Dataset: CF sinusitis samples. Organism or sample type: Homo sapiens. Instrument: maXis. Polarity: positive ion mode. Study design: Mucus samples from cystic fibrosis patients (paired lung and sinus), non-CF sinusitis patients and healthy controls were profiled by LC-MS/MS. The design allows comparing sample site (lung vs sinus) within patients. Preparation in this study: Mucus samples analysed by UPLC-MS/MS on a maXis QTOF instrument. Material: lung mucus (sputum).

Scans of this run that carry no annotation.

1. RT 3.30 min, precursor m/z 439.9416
110.0739 40
120.0795 25
199.1820 24
201.1239 40
215.1421 100
221.9262 24
226.1233 28
227.1181 61
227.1759 28
239.9326 24
252.1627 23
304.0154 23
324.1737 23
326.2072 46
333.0956 27
354.3495 25
354.7392 23
355.2040 26
356.2927 36
362.0672 23
376.2073 43
383.2813 52
384.2798 40
392.1916 25
393.8690 24
405.8186 31
411.7331 25
434.2643 24

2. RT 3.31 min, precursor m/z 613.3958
185.1651 37
185.2037 18
187.1075 56
188.1108 19
213.1595 41
215.1402 100
217.0936 17
241.1928 15
244.1341 16
270.2167 17
271.1597 15
288.1558 37
289.1622 21
326.2476 35
327.2385 18
383.2249 16
386.3411 16
409.2760 21
427.2952 33
442.3054 16
461.2296 16
462.7867 17
492.3001 18
494.5945 16
497.2714 17
502.2589 16
537.9921 16
582.2391 16

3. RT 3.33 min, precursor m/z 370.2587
114.0885 50
120.0798 60
127.0850 59
129.1047 72
140.0701 68
182.1021 48
196.9603 50
197.1279 49
215.9222 52
226.1658 100
254.0022 52
287.1082 55
288.1444 59
288.9355 58
295.1046 51
302.8713 48
309.0433 54
309.0782 61
325.2065 48
330.8438 54
330.9271 48
336.4128 67
340.6714 48
341.2337 57
341.6860 54
354.8827 49
354.9058 84
366.2448 54

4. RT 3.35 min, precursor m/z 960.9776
150.9823 58
310.1884 44
314.0842 53
316.2004 42
332.9431 38
337.2762 52
341.2006 34
422.0341 38
425.8203 31
475.2250 39
543.2209 44
642.3347 44
677.8059 42
697.2279 50
705.6824 31
732.6871 43
763.1977 54
809.2868 40
828.1694 46
833.6308 33
843.2891 44
856.6746 68
865.0655 46
872.0687 30
922.0260 42
931.8417 50
957.9920 100
960.9900 44

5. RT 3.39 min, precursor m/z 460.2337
118.0868 100
127.0850 59
130.0676 84
141.1051 55
173.1273 96
183.1187 56
197.1419 56
207.1178 55
213.1704 53
231.1547 59
237.0620 57
246.1301 57
285.0179 53
308.8859 62
318.9313 55
325.1491 53
330.1796 82
343.1591 53
344.2401 54
351.1238 68
360.2367 74
370.1762 71
372.8519 59
373.1094 53
383.7402 63
414.2429 98
428.9637 58
431.1428 60

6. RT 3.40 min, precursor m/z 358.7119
115.0830 10
116.0713 18
128.1053 11
171.0674 9
173.1297 100
185.1056 19
187.1230 11
199.1829 13
201.1205 21
208.9463 9
237.1340 30
242.9060 9
247.1253 10
253.1782 9
254.1651 41
259.1515 17
263.1417 18
271.9287 10
290.8992 9
300.0482 10
302.9683 8
303.9807 9
304.8904 9
308.9243 9
320.8976 13
327.8893 8
333.1768 11
340.8698 9

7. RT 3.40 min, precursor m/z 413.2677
105.0696 43
110.0739 54
147.1095 41
157.1328 43
158.0922 38
178.1438 38
188.0748 60
223.1167 43
230.9248 38
231.0700 38
268.1140 45
274.9013 69
292.9154 53
293.8956 64
299.1870 46
300.8900 50
308.0959 39
314.8606 41
325.0952 38
332.8614 50
336.8619 38
350.8755 76
350.9187 38
353.2115 48
353.6642 47
354.8787 41
369.1107 39
370.8842 100

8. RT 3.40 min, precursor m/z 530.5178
110.0707 55
130.0864 52
139.0521 54
143.1179 54
199.1784 56
203.0480 58
288.9828 54
302.0891 60
308.9103 54
395.4815 58
399.3657 55
401.8353 70
429.8669 55
438.8466 57
445.3997 75
451.1767 53
459.1675 58
460.4530 55
461.5374 63
469.7182 53
472.2059 60
481.8511 56
495.2542 61
498.4996 100
503.2138 59
510.1034 60
522.2319 64
528.2139 54

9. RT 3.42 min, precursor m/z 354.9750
98.0608 42
112.0885 70
120.0819 61
124.0875 51
141.0658 42
155.0803 51
155.0953 70
181.1066 57
183.1490 56
209.1078 62
212.9217 68
220.9312 40
225.1724 40
227.1129 58
231.1213 100
242.1961 44
243.1321 47
250.9370 40
263.8750 53
270.1935 60
284.1314 69
295.3645 57
314.9136 48
327.1790 50
330.9248 53
331.1951 40
337.2007 44
337.7465 42

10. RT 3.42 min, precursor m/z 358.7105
120.0779 40
153.0656 42
173.1308 100
179.1199 43
202.9544 39
206.0394 42
211.1384 39
227.0579 40
237.1364 54
247.1034 44
254.1606 76
267.9185 40
269.9170 44
270.9271 53
278.7264 41
279.8738 46
287.9755 46
292.9138 56
299.9120 69
300.9056 46
311.3532 40
312.8990 52
323.3823 40
325.4039 41
329.8889 41
338.8629 47
338.9173 54
341.1785 42

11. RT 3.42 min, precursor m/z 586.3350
129.1009 71
171.1195 45
173.1299 42
201.1241 47
208.0583 56
215.1400 100
226.1592 42
227.1689 43
286.1917 42
298.1071 41
362.1808 45
397.1416 51
409.9223 40
438.2715 52
443.9099 51
451.9294 45
464.8654 47
467.8653 48
478.7979 87
486.4403 42
499.7799 43
507.8675 43
509.8473 45
517.2889 47
528.1772 41
554.4572 49
563.7794 41
584.3251 54

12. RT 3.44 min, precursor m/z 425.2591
129.1039 38
136.0806 18
145.0983 100
157.1345 24
185.1298 34
187.1080 16
215.1421 27
227.1689 19
260.1979 16
262.0709 18
262.9157 17
279.8972 18
286.1378 36
294.1447 18
296.1106 17
313.1361 16
329.9069 17
354.9004 17
360.8698 17
370.2778 27
371.2473 16
374.2850 16
385.8562 16
390.4554 17
390.6835 17
393.7223 30
394.2401 18
402.7363 28

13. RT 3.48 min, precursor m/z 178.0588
101.9495 46
115.9647 45
118.9259 38
120.0855 50
122.9499 78
126.0036 50
126.9885 38
130.1250 38
131.9818 41
132.0121 52
135.1142 36
136.9736 40
140.9586 70
144.9498 43
146.9188 42
147.9991 37
150.0155 38
150.9554 41
152.9524 47
153.0287 47
154.9525 51
156.9732 40
158.9754 100
160.9653 36
168.9189 39
168.9734 36
170.9697 56
171.9640 42

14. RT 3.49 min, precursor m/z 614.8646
159.0922 13
187.1097 100
199.1842 13
201.1241 13
213.1588 19
215.1333 13
248.9464 13
259.1601 13
279.1418 17
288.1659 33
323.1998 15
350.1772 13
397.2748 13
403.0251 14
443.8386 16
471.2963 21
471.7930 13
501.1533 16
508.8142 14
510.2967 13
521.8070 14
533.8134 14
560.6366 18
561.3154 19
561.4946 13
584.2385 15
599.1923 14
612.3833 13

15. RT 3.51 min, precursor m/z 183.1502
96.9838 22
100.9513 24
101.9525 35
106.9631 63
115.9711 40
116.9285 32
120.9517 27
122.9484 28
124.9736 32
125.9768 34
133.9808 100
134.9422 50
138.9512 22
139.0826 26
140.9618 31
142.9842 33
143.0464 36
146.0012 23
150.9547 22
154.9624 39
158.9770 30
160.8997 24
163.9560 34
164.8747 26
172.9702 40
174.9716 27
174.9889 32
176.9827 46

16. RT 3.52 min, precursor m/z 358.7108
116.0701 24
173.1297 100
188.0175 26
206.1337 24
207.0892 28
209.1362 25
213.0948 26
229.1319 30
229.9973 27
257.9185 24
258.9647 25
259.1569 37
260.9348 24
263.8911 25
263.9558 28
271.8549 24
289.8970 35
290.9111 28
292.1411 28
293.8709 29
299.9517 24
300.9107 29
301.8816 24
302.8956 35
329.8961 26
332.2172 26
334.8814 24
338.9435 28

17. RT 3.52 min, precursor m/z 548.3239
120.0811 31
132.1084 34
140.1455 31
215.1129 31
227.9722 31
348.1950 52
354.9041 33
368.1707 31
370.8754 37
378.7198 33
388.8879 40
409.8619 33
416.4190 35
426.2599 32
432.8512 34
433.4808 31
449.9178 36
461.5374 32
468.4079 37
486.3306 32
496.4995 31
497.2004 38
498.4959 56
508.9848 32
519.0063 100
533.2388 38
543.2951 44
546.2355 45

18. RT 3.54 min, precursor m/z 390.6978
128.1033 28
129.1063 40
149.0238 91
187.1084 30
226.1382 33
228.1323 29
242.9054 27
281.1353 39
294.6785 31
311.6623 28
312.9130 37
314.8465 32
317.9420 32
318.1037 29
318.9952 42
324.1785 100
330.1745 31
332.8673 29
333.1821 44
333.6815 33
334.1874 46
335.6758 30
338.6797 32
347.1747 45
354.6530 32
370.1629 35
382.1922 29
390.6973 31

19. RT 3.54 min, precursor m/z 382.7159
102.0512 24
120.0829 46
129.1045 28
145.0649 24
187.1094 100
188.1038 26
191.1174 55
191.9180 26
192.1298 24
211.1516 42
219.1157 23
237.1356 23
255.9630 24
266.9454 23
278.8992 25
288.8611 24
289.9173 24
307.8654 23
314.0877 23
318.9348 24
323.2356 31
331.9017 26
332.2263 32
344.1515 24
350.9336 24
352.1799 25
361.2459 26
366.9383 28

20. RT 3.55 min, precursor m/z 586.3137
104.0521 54
115.0876 59
136.0771 52
173.0933 48
202.0821 60
227.1029 50
232.1028 55
243.1339 72
243.1693 100
265.1535 53
266.1313 72
315.1997 56
328.1525 48
338.8482 61
361.1816 62
413.7511 48
424.8394 53
454.5436 53
470.9828 50
482.5416 48
504.1741 53
504.8044 55
506.1512 66
510.2293 49
519.7315 59
520.2943 59
530.1000 75
566.0214 62

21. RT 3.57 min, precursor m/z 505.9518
155.0814 13
158.1072 16
160.0929 22
173.0936 19
173.1285 21
183.1214 14
187.1093 100
188.1118 26
201.1234 14
228.1118 16
228.1737 13
290.8975 16
300.1655 30
338.2294 13
381.3969 19
388.1308 13
388.8932 14
394.1686 14
399.8670 13
406.9018 15
411.1724 14
444.8412 14
446.8920 14
457.8379 14
458.7028 16
468.5328 19
474.7999 13
501.3271 15

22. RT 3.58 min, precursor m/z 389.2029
83.9463 50
119.0496 54
126.0578 94
134.9408 47
149.0239 98
173.0944 89
177.0961 47
185.1332 47
187.1087 95
244.9121 57
252.9281 49
289.2163 47
292.9124 49
294.9085 100
307.9142 52
310.9175 52
312.8885 58
318.9952 54
335.8910 49
336.1318 52
336.9177 64
344.6723 52
354.8905 65
357.6765 52
359.8773 52
364.3885 50
372.9018 49
384.1926 72

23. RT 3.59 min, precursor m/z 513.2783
103.0800 46
174.1317 33
185.1236 34
187.1042 63
201.0868 100
286.1109 35
353.7204 39
380.8879 35
383.2336 38
385.7897 34
399.2106 40
405.1814 36
408.8592 34
413.6823 39
421.3394 39
426.4818 44
426.8600 38
428.2591 34
432.1352 35
433.9284 34
434.0237 44
435.8749 45
456.8377 45
469.6923 40
492.7418 46
492.8080 37
507.7329 35
510.7374 34

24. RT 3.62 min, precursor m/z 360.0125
102.0540 48
104.0521 46
133.0999 49
170.0589 83
187.1480 45
192.9588 58
222.9324 52
225.0949 64
233.9286 43
269.9125 51
274.8459 50
279.9357 46
282.8917 51
284.8794 61
290.8873 44
297.9078 72
298.9048 50
303.2213 44
305.0990 44
310.1428 47
312.1438 54
316.9157 49
318.9050 45
320.9035 100
331.3870 46
336.1609 46
340.9323 51
342.3853 53

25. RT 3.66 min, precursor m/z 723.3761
113.0217 36
166.0908 40
213.1707 43
233.1621 43
238.0712 51
245.1925 40
343.1554 38
468.8775 40
469.7440 40
507.7777 43
527.2309 46
539.7892 37
559.0026 41
563.7557 40
583.6422 50
595.9863 44
608.3024 38
621.7913 40
631.7511 38
643.2681 40
644.0219 100
665.7719 54
694.0942 44
696.3611 43
698.7106 37
702.2819 39
720.6111 41
721.4020 39

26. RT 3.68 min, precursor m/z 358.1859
173.1302 83
215.1100 59
249.1108 53
252.9312 51
264.1408 55
270.9173 64
272.1076 52
279.1884 58
284.8567 58
290.9145 100
291.8555 52
295.6758 52
299.9113 60
303.1650 59
306.1532 63
309.8905 52
310.9109 58
311.6833 55
313.6745 51
315.6663 53
329.9539 52
330.9886 56
331.1842 52
336.6743 57
337.6916 64
343.1480 53
355.1779 59
356.1913 57

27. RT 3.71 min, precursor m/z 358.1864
133.0632 60
188.0966 57
200.1347 57
201.0225 58
201.0874 64
221.9410 65
229.1228 65
242.9043 58
251.9036 61
263.1376 62
264.8846 62
265.9383 63
266.9194 57
270.9160 61
275.8696 52
287.9350 55
290.8907 70
291.8988 78
295.1969 53
296.9331 54
299.9173 66
303.8974 60
319.2050 79
320.9059 100
328.0695 57
329.8961 58
336.6757 61
337.8708 59

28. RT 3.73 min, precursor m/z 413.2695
120.0839 45
141.9750 40
177.0537 39
241.9065 41
270.9107 43
271.8582 40
279.8938 43
282.9687 51
283.9169 41
292.8253 41
293.1898 46
300.9073 45
303.8488 46
309.8660 42
310.9108 59
316.8539 40
321.8916 49
324.2274 42
327.8953 43
330.3625 43
334.8750 70
345.1565 40
350.8628 44
352.8742 100
368.8800 68
369.8807 43
370.8840 72
395.9249 40

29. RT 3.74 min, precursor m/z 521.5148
120.0834 65
132.1031 52
201.0874 30
205.0978 35
215.1479 36
279.1768 40
285.1221 23
324.0375 24
339.9922 22
383.2726 29
384.2852 23
396.0041 28
399.2702 21
404.6848 23
415.1935 23
424.4768 39
426.4818 23
442.4873 53
450.1542 24
451.4949 85
452.1960 28
469.6837 25
480.4815 53
480.5370 23
480.9829 22
498.4964 100
499.0010 45
509.9955 23

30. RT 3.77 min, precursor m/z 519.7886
131.1213 19
132.1048 57
215.1426 100
216.1400 30
235.1209 28
283.1194 24
348.9827 19
383.2791 26
395.4845 36
397.3597 23
399.2688 27
424.4817 20
431.2279 25
442.4841 73
444.1867 22
451.4914 84
452.0014 28
452.4870 19
452.7464 19
460.4895 21
475.8717 19
480.4843 31
498.4946 94
507.5055 72
508.0118 22
512.2542 21
514.5089 20
517.0219 19

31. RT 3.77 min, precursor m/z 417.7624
120.0798 38
129.1025 48
166.0890 28
173.0802 30
173.1310 100
183.1537 27
185.1685 27
211.1441 27
213.1634 27
223.1056 45
226.1203 36
264.9656 30
281.8951 43
294.1515 28
299.9058 30
301.1420 34
302.8940 61
303.1519 28
329.9000 28
337.2054 28
339.8989 32
341.2240 41
350.8740 35
361.4237 28
364.1416 39
398.1019 27
399.2106 30
416.1389 32

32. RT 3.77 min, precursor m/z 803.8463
116.0697 8
187.1071 9
216.1416 11
228.2320 10
229.1575 100
230.1528 16
319.1623 9
328.2174 9
358.1558 8
407.7332 9
435.7461 12
438.2298 7
508.9758 8
571.9459 9
584.2192 8
586.3040 8
594.3209 7
598.7978 9
607.0662 12
644.0278 8
681.2143 7
700.2844 7
704.3455 11
752.0666 9
771.3122 8
790.3085 8
798.3385 9
801.3912 9

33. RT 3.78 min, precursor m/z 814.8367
120.0637 33
194.1106 41
194.1300 43
207.1407 32
213.1500 36
225.1188 31
229.1569 100
230.1603 31
231.1698 46
351.1797 34
445.2527 34
634.7409 34
642.7483 32
644.0760 42
644.9854 35
649.2431 34
657.7443 31
662.2640 38
699.8948 32
729.7595 32
743.5495 42
774.2720 36
802.0280 30
810.4818 30
811.8284 58
812.3367 77
812.8542 81
814.8458 74

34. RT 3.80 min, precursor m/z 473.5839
135.0078 24
183.0756 24
187.1449 100
199.1786 25
214.1653 27
215.1433 38
260.0964 27
282.9118 26
320.8391 29
330.8800 26
344.1737 33
361.6508 27
362.8515 24
371.2089 24
382.8285 29
385.6803 25
388.1699 27
391.8015 27
395.1768 26
397.6931 34
403.4647 28
409.1249 32
413.2726 41
418.1346 28
428.1603 26
429.8503 25
455.2992 26
469.2050 25

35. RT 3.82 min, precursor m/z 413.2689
130.0650 54
155.1037 41
170.0563 53
233.9103 54
253.9039 41
258.8857 43
261.9227 42
274.8997 70
299.1088 41
301.8919 47
307.1325 42
313.9466 47
316.8568 41
320.9960 40
324.8656 42
327.9218 46
331.2257 43
332.8716 90
334.8637 75
350.4193 48
351.8924 43
353.8804 68
358.1019 48
370.8891 100
371.8764 87
372.8634 43
386.8942 45
413.2706 50

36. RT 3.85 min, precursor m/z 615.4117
129.1043 100
147.1095 44
173.0933 42
173.1299 40
198.0903 40
213.1620 38
214.0896 39
225.1248 76
226.0814 37
242.1956 52
243.1928 39
245.1115 38
260.1960 61
263.1545 44
303.1277 37
306.1219 42
307.1918 39
344.1404 51
402.6656 42
481.8518 49
481.9778 40
484.3795 41
485.1550 49
515.2043 43
540.2980 45
545.3381 42
584.2529 44
615.4170 42

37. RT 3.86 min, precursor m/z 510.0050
116.0740 43
185.1603 45
201.1270 100
302.1375 52
337.9158 51
359.8817 42
370.8818 61
388.8927 65
392.2152 56
395.4142 54
399.8908 48
413.8887 58
427.9791 49
439.8394 44
439.8811 45
442.4979 56
443.1706 49
444.8496 58
446.1729 48
454.2339 47
454.7940 61
457.3398 43
463.5190 42
465.8314 43
478.2755 49
493.2013 50
498.5043 58
507.1859 42

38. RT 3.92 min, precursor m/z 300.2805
93.0671 31
135.1165 27
136.0760 30
140.1460 100
141.1481 44
171.1235 30
174.8546 26
191.9373 32
201.1213 27
212.9279 31
220.0121 27
221.9232 29
229.1469 34
230.9356 32
235.1641 60
239.9326 26
248.9809 27
249.1631 30
250.9411 30
258.2606 30
262.9318 28
263.9429 37
264.2347 54
266.9519 30
280.8999 27
291.8997 30
296.9056 30
297.8941 37

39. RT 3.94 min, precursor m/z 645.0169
129.1167 54
147.0757 57
157.0979 50
158.0772 63
171.1142 47
198.1519 49
226.1262 100
251.1556 56
289.1080 56
296.1414 55
311.1109 57
312.9178 56
338.2221 69
385.1294 48
392.1916 60
397.2407 51
426.3338 67
476.8011 48
486.5105 58
489.0422 49
491.1791 63
509.7664 55
514.8294 49
557.2395 57
557.2959 50
558.3139 52
571.1846 48
625.5735 49

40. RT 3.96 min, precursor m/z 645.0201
132.0824 77
157.1378 79
163.9688 78
173.1273 71
187.1071 64
201.0846 73
238.1633 66
258.1422 66
270.1120 69
301.1524 86
324.1558 65
324.8943 66
338.8885 74
339.1304 90
352.0903 70
369.8413 90
370.8778 71
378.8631 66
388.8879 94
442.8162 92
475.3074 64
504.8535 100
516.7911 71
524.2739 74
566.4050 65
570.1767 79
570.2717 91
625.8174 92

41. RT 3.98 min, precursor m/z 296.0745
97.9958 14
101.9515 14
120.0789 18
128.9863 100
130.9367 14
130.9823 19
154.0743 19
156.9258 18
158.9308 24
165.0101 14
168.0974 16
179.9679 14
180.9304 15
183.9329 15
199.9461 15
213.0396 18
214.9212 26
222.9413 18
223.0275 15
234.9006 21
234.9311 19
234.9600 17
237.0988 18
254.8847 17
263.1513 19
278.8726 14
279.9065 17
288.9026 15

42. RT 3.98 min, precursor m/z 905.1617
147.0765 46
148.0814 22
167.0857 25
234.1090 100
236.1131 28
389.1744 27
430.2302 31
431.2431 21
470.2273 22
508.7738 21
517.2617 21
614.8680 21
652.3858 22
665.3688 20
665.8757 21
666.3856 23
666.8969 26
692.3533 27
692.8783 30
701.3517 42
728.6899 24
745.3848 21
752.7271 21
788.7706 21
829.4347 53
830.4326 25
847.9732 21
903.4115 28

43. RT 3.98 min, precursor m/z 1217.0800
127.9795 2
128.9858 17
129.9820 2
274.0974 2
295.9839 3
296.0739 100
297.0746 22
297.1252 3
298.0695 6
299.0873 3
313.1608 2
668.3367 3
850.4822 3
990.5746 3
1045.1423 3
1171.4171 4
1212.8158 2

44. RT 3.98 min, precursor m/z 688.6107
106.0552 54
128.9946 64
143.1155 50
167.0900 100
173.0973 87
174.1028 49
201.0869 91
202.1051 59
216.1416 77
279.1152 53
292.1309 52
296.0735 86
297.0806 56
315.2174 53
318.1711 50
362.1657 70
401.6917 50
416.2281 54
443.2309 57
452.2343 63
498.3238 50
528.2275 56
549.7979 97
558.2984 59
558.8098 59
590.1896 51
629.5071 51
645.0107 61

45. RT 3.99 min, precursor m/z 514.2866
120.0814 75
165.0766 100
173.1299 75
195.1184 83
201.1270 75
302.1859 94
309.1307 86
311.1811 80
312.1825 81
318.1108 80
323.2391 74
331.2059 76
331.8545 90
363.9138 79
368.8087 98
379.8647 83
383.0972 85
388.3543 88
388.4092 73
395.4459 90
402.0348 80
403.9725 90
422.8476 86
422.9791 80
423.6793 74
449.8545 86
461.7255 84
473.1535 99

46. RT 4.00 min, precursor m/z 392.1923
149.0213 100
159.0979 23
197.9347 22
255.0976 24
256.1112 25
256.9828 22
262.8705 24
291.8895 21
292.0595 21
295.1217 22
302.9891 22
309.0573 22
314.0312 20
316.2393 21
319.8845 23
322.3810 25
326.6539 38
328.9997 20
330.9289 28
336.1458 22
337.3954 25
338.9911 24
354.8760 34
355.0466 21
360.6712 21
369.1833 22
383.6817 40
392.1946 26

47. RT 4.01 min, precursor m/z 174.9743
93.9311 18
97.9643 15
100.9573 20
111.9600 21
116.9345 22
116.9634 21
120.9463 23
121.9552 20
122.9462 21
124.9759 78
129.0715 15
133.9762 34
134.0775 19
134.9428 19
138.9556 40
139.9486 24
140.9595 9
152.9544 32
156.9640 100
157.9601 15
158.9684 28
168.9706 21
170.9647 17
171.9588 20
174.9757 49

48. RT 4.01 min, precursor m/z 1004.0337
135.0078 29
296.1517 14
532.2007 10
606.2671 11
693.0197 21
709.6849 17
727.0684 11
747.9897 17
765.6627 18
793.1083 14
805.7465 20
831.5003 16
840.4134 10
842.0989 21
842.6534 13
843.1156 13
856.4823 13
860.1147 24
863.6904 21
883.2590 29
902.2933 24
903.6388 19
944.0047 100
944.1050 11
945.0034 42
945.0477 35
945.9902 14
946.9935 10

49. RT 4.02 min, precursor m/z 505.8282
107.9699 23
158.0497 26
185.0914 24
187.1427 100
188.1518 23
215.1437 57
227.1689 41
260.1953 39
286.1476 24
312.8896 23
323.3858 24
325.7091 29
332.8813 23
339.8564 24
371.0364 24
388.8975 30
416.6749 27
416.8658 25
444.1615 23
444.3125 24
447.1823 25
447.7759 29
452.7887 27
464.8826 28
465.2173 26
474.1367 24
478.9939 30
497.8441 29

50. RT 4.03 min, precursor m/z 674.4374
143.1250 45
187.1455 63
213.0890 37
215.1431 100
216.1407 66
227.1149 41
283.2165 47
302.1727 36
359.8439 38
381.2297 36
410.8818 49
492.8301 37
498.2660 33
534.7841 34
536.0735 34
541.1402 44
544.8084 43
548.7827 37
552.7386 45
556.7463 42
558.4711 40
562.9810 35
564.7485 39
581.0200 34
603.2866 51
618.7925 31
627.1325 34
659.2866 32

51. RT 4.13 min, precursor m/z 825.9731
128.1078 25
277.1504 23
287.1588 26
302.1617 26
349.9091 31
353.1965 30
367.1747 23
368.1898 30
376.1795 24
391.2029 26
428.2344 24
466.8370 29
473.2314 29
491.7924 29
535.8016 29
554.2462 32
568.7472 23
597.7025 23
603.3012 23
605.7772 25
634.8412 23
643.4195 25
700.7795 36
714.4006 26
729.7003 35
794.3194 27
807.2668 30
825.9772 100
